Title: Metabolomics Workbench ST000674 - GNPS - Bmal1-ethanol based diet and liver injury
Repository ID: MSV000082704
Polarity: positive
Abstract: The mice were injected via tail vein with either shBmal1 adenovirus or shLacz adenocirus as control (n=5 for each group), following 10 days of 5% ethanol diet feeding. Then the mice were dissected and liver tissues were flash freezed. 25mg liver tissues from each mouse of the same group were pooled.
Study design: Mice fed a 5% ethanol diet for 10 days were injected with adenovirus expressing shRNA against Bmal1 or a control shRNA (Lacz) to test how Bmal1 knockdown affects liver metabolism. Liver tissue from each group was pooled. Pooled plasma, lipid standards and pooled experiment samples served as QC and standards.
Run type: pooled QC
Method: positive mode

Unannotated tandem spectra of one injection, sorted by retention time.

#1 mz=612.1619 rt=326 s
73.0477: 1
190.9962: 2
207.0315: 17
223.0632: 29
225.0433: 2
265.0178: 3
266.9992: 9
281.0505: 77
297.0812: 35
299.0615: 5
341.0161: 2
355.0701: 89
371.1006: 26
373.0838: 4
415.0388: 3
475.0214: 2
489.0618: 1
563.0811: 1
577.1270: 1
595.1368: 43
612.1605: 100

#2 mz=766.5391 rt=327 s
183.0410: 1
184.0715: 6
293.2159: 1
313.2760: 15
337.2746: 6
339.2899: 22
341.3032: 1
493.2852: 2
493.3852: 2
575.5086: 5
576.4944: 3
576.5162: 1
577.5102: 20
605.4828: 2
619.1926: 1
623.5026: 100
625.5168: 12
713.5104: 2
731.5150: 2
748.5278: 2
749.5177: 21
766.5352: 91

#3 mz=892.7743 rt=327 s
165.0910: 55
179.1055: 2
205.1223: 2
429.3730: 100
446.3985: 24
614.5295: 1
615.5264: 3
762.5646: 1
874.6197: 1
892.7712: 36

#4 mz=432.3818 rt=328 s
119.0882: 6
135.0803: 5
139.0791: 2
164.1209: 3
165.0932: 4
165.1198: 2
166.0636: 7
166.0928: 5
167.0709: 3
167.0927: 3
167.1043: 2
168.0954: 2
193.0943: 2
204.1429: 2
206.1259: 2
219.1347: 3
281.1409: 1
397.3659: 8
415.2148: 20
415.2583: 6
415.3741: 3
432.3798: 100

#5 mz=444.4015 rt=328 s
69.0723: 7
129.0578: 6
139.1132: 13
151.0759: 20
165.0915: 14
166.0855: 23
175.0805: 7
178.0872: 13
185.1172: 68
185.1377: 7
189.0880: 13
202.1001: 7
203.1036: 12
203.1336: 7
268.2951: 9
297.2469: 13
315.1851: 14
315.2570: 20
417.3829: 5
426.3770: 7
427.2926: 12
427.3714: 100

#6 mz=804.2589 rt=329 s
184.0757: 52
185.0791: 4
186.0767: 3
219.1740: 5
220.1836: 6
221.1826: 4
371.1078: 3
602.5127: 3
604.5359: 4
616.1743: 4
663.5088: 5
709.0809: 2
786.5200: 7
804.2632: 100

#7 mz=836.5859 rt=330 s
165.0910: 23
184.0739: 5
269.2247: 3
287.2366: 3
313.2716: 1
339.2895: 20
361.2755: 5
429.3716: 24
446.4004: 4
515.3204: 3
537.3018: 2
623.5098: 6
625.5233: 7
643.5340: 13
649.5231: 3
650.5366: 2
651.5314: 45
776.5244: 2
778.5368: 20
801.5436: 2
819.5413: 1
836.5748: 100

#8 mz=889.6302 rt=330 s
429.3749: 1
442.2913: 3
519.3199: 3
629.5493: 3
649.3885: 2
682.5405: 4
759.5693: 100
802.5311: 3
804.5434: 1
831.5577: 2
871.6221: 33
889.6310: 68

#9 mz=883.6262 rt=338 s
100.1139: 5
262.0569: 1
437.1906: 1
623.5047: 16
782.5641: 1
823.4789: 1
883.6274: 100

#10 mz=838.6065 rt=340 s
184.0729: 14
339.2886: 4
363.2905: 3
577.5136: 1
578.5213: 5
627.5344: 8
645.5424: 6
653.5416: 7
696.5059: 2
697.5097: 15
780.5516: 100
820.6144: 1
838.5975: 60

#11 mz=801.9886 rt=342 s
184.0733: 8
203.1419: 3
219.1743: 100
220.1781: 10
619.4717: 3
728.4650: 1
743.4533: 2
780.5499: 2
781.5472: 1
784.5231: 10
785.5211: 7

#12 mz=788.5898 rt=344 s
184.0729: 23
313.2751: 3
339.2890: 3
577.5176: 29
595.5284: 1
603.5295: 2
647.4996: 12
730.5375: 100
754.5388: 3
755.5394: 2
788.5952: 58

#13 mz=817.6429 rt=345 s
179.1055: 3
184.0733: 25
185.0772: 1
219.1747: 17
235.1655: 1
470.2333: 1
554.3481: 1
576.2579: 1
599.5021: 1
600.5036: 4
601.5182: 2
621.4863: 2
622.4958: 2
628.5361: 8
632.3280: 2
688.3966: 3
730.5371: 100
744.4553: 5
759.5681: 6
800.5423: 3
804.5453: 2
817.6357: 25

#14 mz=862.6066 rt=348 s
184.0728: 12
264.2685: 4
502.4972: 2
520.5081: 12
538.5182: 2
677.5533: 6
804.5519: 100
844.6115: 12
862.6019: 42

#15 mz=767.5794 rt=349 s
577.5187: 10
578.5217: 100
598.4891: 1
750.5339: 9

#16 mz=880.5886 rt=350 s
184.0732: 7
603.5341: 100
780.5643: 2
863.5640: 12
880.5844: 56

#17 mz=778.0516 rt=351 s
146.9836: 5
184.0738: 83
185.0767: 9
465.2344: 6
573.4913: 9
595.4727: 64
719.4590: 75
756.5486: 64
757.5560: 100
758.5607: 42
759.5762: 9
761.5591: 5

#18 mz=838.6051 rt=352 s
184.0740: 4
651.5338: 12
652.5365: 21
653.5408: 100
697.5168: 1
780.5513: 30
830.5675: 3

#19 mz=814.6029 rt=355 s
184.0739: 15
339.2899: 7
341.3060: 4
342.3094: 5
343.3123: 2
603.5323: 10
621.5453: 1
627.5336: 12
628.5368: 17
629.5404: 85
631.4666: 1
673.5090: 2
756.5521: 100

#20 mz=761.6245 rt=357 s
184.0742: 39
185.0762: 2
186.0791: 1
620.4704: 3
685.5637: 1
703.5742: 100
718.4436: 1

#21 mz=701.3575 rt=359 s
184.0741: 100
339.2898: 7
340.2928: 13
575.5047: 46

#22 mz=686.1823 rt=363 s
73.0489: 1
147.0591: 1
207.0347: 7
209.0126: 1
223.0644: 16
225.0458: 1
265.0217: 1
266.9976: 11
281.0505: 34
297.0839: 13
341.0182: 8
355.0699: 73
371.1029: 44
373.0790: 6
415.0451: 2
429.0879: 18
445.1154: 2
447.0983: 1
489.0601: 1
669.1534: 5
669.1823: 1
686.1847: 100

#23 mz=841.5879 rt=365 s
184.0734: 16
185.0771: 2
782.5663: 8
783.5717: 100
841.5942: 57

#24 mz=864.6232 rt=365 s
184.0732: 13
522.5247: 3
540.5356: 4
806.5658: 100

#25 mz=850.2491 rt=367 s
184.0726: 3
223.0623: 4
266.9976: 6
281.0506: 13
297.0857: 5
341.0162: 12
355.0699: 46
371.1018: 34
415.0301: 5
429.0873: 18
445.1245: 21
503.1051: 7
519.1363: 4
519.1550: 2
577.1106: 1
577.1415: 2
651.5309: 2
655.5676: 1
665.5479: 6
665.5682: 2
815.2110: 16
850.2456: 100

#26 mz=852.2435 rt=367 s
281.0518: 10
341.0250: 6
342.0224: 5
343.0180: 5
355.0699: 24
356.0713: 12
357.0670: 16
371.1017: 16
372.0992: 11
373.0999: 12
429.0889: 8
431.0883: 8
445.1143: 9
446.1257: 4
447.1184: 8
503.1068: 5
505.1117: 8
667.5571: 5
669.4841: 8
794.5745: 19
817.2171: 18
852.2484: 100

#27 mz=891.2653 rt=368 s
59.0586: 2
59.0643: 10
59.0691: 3
184.0664: 7
184.0770: 19
630.5646: 15
808.5674: 52
832.5927: 59
833.5416: 24
833.5751: 70
833.6058: 100
873.6000: 18
891.2771: 89

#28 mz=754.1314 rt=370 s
146.9789: 7
184.0716: 35
325.2777: 10
326.2884: 28
571.4758: 13
599.5050: 24
611.4988: 33
612.4755: 7
612.5029: 100
613.5101: 90
695.4561: 39
732.5492: 15
733.5442: 31
733.5678: 24
734.5419: 23

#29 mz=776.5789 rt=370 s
184.0732: 13
251.2413: 1
325.2691: 1
591.5254: 1
635.5017: 45
758.5750: 1
776.5715: 100

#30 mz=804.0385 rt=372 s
86.0981: 2
124.9998: 1
184.0717: 90
185.0728: 13
662.5002: 6
663.5297: 2
782.5735: 59
783.5673: 100
783.6008: 15
784.5822: 57
801.9442: 4
